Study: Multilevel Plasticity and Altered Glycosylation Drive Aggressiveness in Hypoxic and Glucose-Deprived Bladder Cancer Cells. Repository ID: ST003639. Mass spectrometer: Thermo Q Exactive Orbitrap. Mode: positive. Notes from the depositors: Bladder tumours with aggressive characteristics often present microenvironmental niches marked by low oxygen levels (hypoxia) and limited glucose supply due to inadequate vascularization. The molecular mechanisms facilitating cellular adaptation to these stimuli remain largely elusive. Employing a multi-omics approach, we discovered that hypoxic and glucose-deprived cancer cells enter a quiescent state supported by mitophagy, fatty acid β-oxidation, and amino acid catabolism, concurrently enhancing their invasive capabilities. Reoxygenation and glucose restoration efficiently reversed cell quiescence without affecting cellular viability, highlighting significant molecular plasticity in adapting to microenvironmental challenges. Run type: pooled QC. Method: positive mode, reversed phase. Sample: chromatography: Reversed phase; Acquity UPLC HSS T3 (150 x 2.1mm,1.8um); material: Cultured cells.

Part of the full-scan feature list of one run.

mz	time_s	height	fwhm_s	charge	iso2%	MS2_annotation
141.9586	24	1.3e7	21	-	-
148.9770	24	3.7e6	17	-	-
148.9770	36	3.7e6	13	-	-
146.1651	37	1.1e7	10	1	-	spermidine, C7H19N3 [M+H]+
129.1387	37	2.5e6	12	1	-
112.1124	37	1.5e6	10	-	-
255.9384	38	6.0e5	6	-	-
110.0090	39	5.7e6	8	1	14
82.5377	39	5.4e6	8	-	-
128.0194	39	4.5e6	8	1	14
151.0352	39	3.5e6	8	1	15
123.0405	39	3.2e6	8	1	15
73.5325	39	1.6e6	8	-	-
94.0456	39	1.4e6	8	-	-
100.0248	39	1.4e6	6	1	20
82.0144	39	1.3e6	8	-	-
149.9528	39	9.0e5	6	-	-
244.9466	39	7.8e5	6	-	-
83.5365	39	7.8e5	8	-	-
111.0098	39	7.6e5	8	-	-
83.0382	39	7.3e5	6	-	-
129.0202	39	6.2e5	6	-	-
151.9496	39	5.0e5	6	-	-
152.0360	39	4.1e5	8	-	-
124.0413	39	4.1e5	8	-	-
188.1757	41	7.0e6	8	1	-	N1-Acetylspermidine, C9H21N3O [M+H]+
147.1128	42	3.2e6	4	1	-
130.0864	42	2.6e6	5	1	-
203.2230	43	5.6e6	7	1	-	Spermine, C10H26N4 [M+H]+
175.1190	43	2.8e6	8	1	-
156.0767	43	7.7e5	5	-	-
288.9219	43	7.0e5	4	-	-
185.1148	43	4.7e5	7	-	-
220.9345	43	4.5e5	5	-	-
272.9440	43	4.4e5	5	-	-
157.0835	43	4.2e5	7	-	-
226.9513	45	1.3e7	5	-	-
90.9772	45	4.2e6	5	-	-
301.1407	45	3.2e6	8	1	-
155.0678	45	3.0e6	7	1	-
158.9640	45	2.8e6	5	-	-
217.0471	45	2.5e6	8	1	-
362.9259	45	2.3e6	5	-	-
430.9134	45	2.1e6	5	-	-
241.0681	45	1.2e6	8	1	-
136.0733	45	7.1e5	8	-	-
304.8943	45	6.1e5	5	-	-
239.1616	45	4.8e5	7	-	-
242.9253	46	7.1e6	4	-	-
164.9205	46	2.4e6	9	-	-
180.8944	46	1.5e6	8	-	-
317.1147	46	9.0e5	7	1	-
196.8684	46	4.2e5	4	-	-
206.0552	47	8.0e6	4	-	-
203.0525	47	5.6e6	5	1	-
164.9299	47	2.1e6	6	-	-
222.0291	47	1.8e6	4	-	-
219.0265	47	1.3e6	4	-	-
180.9038	47	1.1e6	5	-	-
105.1106	49	6.0e6	6	-	-
137.0708	49	3.5e6	10	-	-	C7H9N2O+
90.0555	49	1.7e6	8	-	-
192.0242	49	1.3e6	5	-	-
80.9485	49	9.3e5	5	-	-
104.1356	49	9.1e5	8	-	-
178.0086	49	7.5e5	5	-	-
169.9857	49	6.6e5	4	-	-
104.1111	49	6.0e5	6	-	-
104.1106	49	5.9e5	5	-	-
120.0657	49	4.5e5	8	-	-
156.0266	49	4.3e5	5	-	-
184.0733	50	2.4e7	8	1	-	C7H15KNO2+
162.1124	50	8.7e6	9	1	-	C7H16NO3+
148.0603	50	7.2e6	8	-	-	glutamic acid, C5H9NO4 [M+H]+
84.0814	50	4.7e6	6	-	-
130.0500	50	3.1e6	9	-	-
142.9480	50	1.9e6	8	-	-
170.0423	50	1.4e6	5	-	-
134.0448	50	1.4e6	8	-	-
126.0221	50	9.8e5	8	-	-
154.0585	50	5.1e5	4	-	-
136.0480	50	4.4e5	4	-	-
104.1074	51	5.6e7	6	1	-
132.0768	51	5.0e7	12	1	1
116.0709	51	2.4e7	6	1	-	C5H9NO2 [M+H]+
98.9847	51	3.6e6	9	-	-
146.1175	51	2.1e6	5	-	-	C7H16NO2+
121.0650	51	1.3e6	131	1	-
332.5614	51	6.1e5	4	-	-
133.0739	51	5.9e5	13	-	-
664.1149	51	4.4e5	4	-	-
173.0421	51	4.2e5	4	-	-
70.0659	51	4.0e5	5	-	-
137.0457	52	4.6e7	5	-	-
308.0908	52	1.9e7	4	1	4
118.0865	52	7.1e6	8	1	-
204.1230	52	6.0e6	4	-	-	C9H18NO4+
330.0726	52	5.5e6	4	1	-
159.0277	52	5.3e6	4	-	-
122.0966	52	3.1e6	5	-	-	C8H12N+
348.0700	52	3.0e6	4	1	-
160.1332	52	2.9e6	4	-	-
123.0555	52	2.6e6	13	-	-
175.0017	52	1.6e6	4	-	-
182.0812	52	1.6e6	5	-	-
291.0697	52	1.5e6	4	-	-
134.0271	52	1.2e6	4	-	-
346.0469	52	1.2e6	4	-	-
152.0567	52	1.2e6	4	-	-
162.0761	52	1.0e6	5	-	-
307.0436	52	1.0e6	4	-	-
230.1862	52	9.9e5	4	-	-
130.0864	52	9.4e5	9	-	-	C6H12NO2+
364.0649	52	8.4e5	4	-	-
163.1229	52	7.9e5	6	-	-
352.0546	52	7.5e5	4	-	-
202.1801	52	7.1e5	4	-	-
136.0617	52	6.8e5	5	-	-
136.0757	52	5.9e5	6	-	-
163.1117	52	5.6e5	425	-	-
114.0665	52	4.3e5	12	-	-
132.1018	54	2.4e6	6	1	-	C6H14NO2+
125.9863	54	6.6e5	5	-	-
86.0971	54	4.6e5	5	-	-
150.1125	54	4.2e5	15	-	-
142.9385	55	1.1e6	13	-	-
161.0961	55	5.8e5	424	-	-
132.1170	55	4.0e5	13	-	-
111.0920	56	7.7e5	444	-	-
258.1099	56	6.0e5	12	-	-
127.9795	59	1.2e6	13	-	-
234.9564	59	4.6e5	14	-	-
193.9301	60	1.1e6	25	-	-
177.9577	60	7.5e5	21	-	-
172.9564	61	1.8e6	19	1	32
134.0393	61	1.7e6	14	-	-
181.9794	61	4.3e5	16	-	-
98.5126	63	4.5e6	13	-	-
154.9902	63	2.3e6	13	1	-
110.0204	63	1.3e6	12	-	-
102.0344	63	6.2e5	12	-	-
123.0406	63	5.7e5	13	1	-
111.0237	63	4.4e5	20	-	-
143.0396	64	3.0e6	13	-	-
131.9299	64	1.8e6	23	-	-
149.9404	65	7.2e5	22	-	-
133.9269	65	5.7e5	25	-	-
148.9771	67	1.8e6	5	-	-
128.9510	68	8.2e6	26	1	-
146.9614	68	9.7e5	26	-	-
126.9557	68	5.0e5	27	-	-
144.9821	68	4.9e5	16	-	-
155.0678	69	5.1e5	19	-	-
172.9771	73	2.1e6	14	-	-
79.0186	73	7.0e5	44	-	-
141.9586	74	1.2e7	241	1	1
163.0389	74	5.8e6	67	1	-
159.9692	74	2.4e6	54	1	-
148.9771	74	2.4e6	19	-	-
158.9614	74	2.3e6	44	-	-
140.9617	74	2.2e6	262	1	19
103.0394	74	2.0e6	27	1	-
101.0602	74	1.6e6	99	1	-	C5H9O2+
73.0655	74	1.3e6	156	-	-
107.9509	74	1.1e6	21	-	-
110.0092	74	9.5e5	262	1	15
128.0195	74	8.6e5	57	1	15
159.0652	74	8.3e5	178	-	-
133.0860	74	7.4e5	142	-	-
139.1118	74	7.1e5	425	-	-
139.9633	74	7.0e5	192	-	-
102.9707	74	4.7e5	43	-	-
236.1128	74	4.6e5	180	-	-
155.9742	74	4.3e5	109	-	-
195.0653	74	4.2e5	109	-	-
127.1119	74	4.2e5	389	-	-
125.9612	74	4.0e5	12	-	-
109.1016	76	1.0e6	348	1	-
137.0458	77	1.1e8	4	1	-
308.0908	77	3.3e7	4	1	-
123.0555	77	2.0e7	5	-	-
159.0277	77	8.6e6	5	-	-
133.0319	77	2.3e6	4	-	-
348.0701	77	2.1e6	4	-	-
130.0501	77	1.6e6	5	-	-
113.0349	77	1.5e6	4	-	-
174.9915	77	1.1e6	4	-	-
99.0810	77	1.1e6	68	1	-	C6H11O+
133.0078	77	8.0e5	5	-	-
70.0134	77	7.9e5	59	-	-
136.0618	77	7.6e5	6	-	-
185.9848	77	6.9e5	8	-	-
162.0761	77	5.3e5	4	-	-
147.0441	77	4.4e5	9	-	-
151.0182	77	4.4e5	5	-	-
175.0017	78	1.6e6	5	-	-
136.0758	78	1.5e6	5	-	-
174.0342	78	1.2e6	5	-	-
130.9666	82	6.8e6	55	1	-
128.9713	85	4.2e5	57	-	-
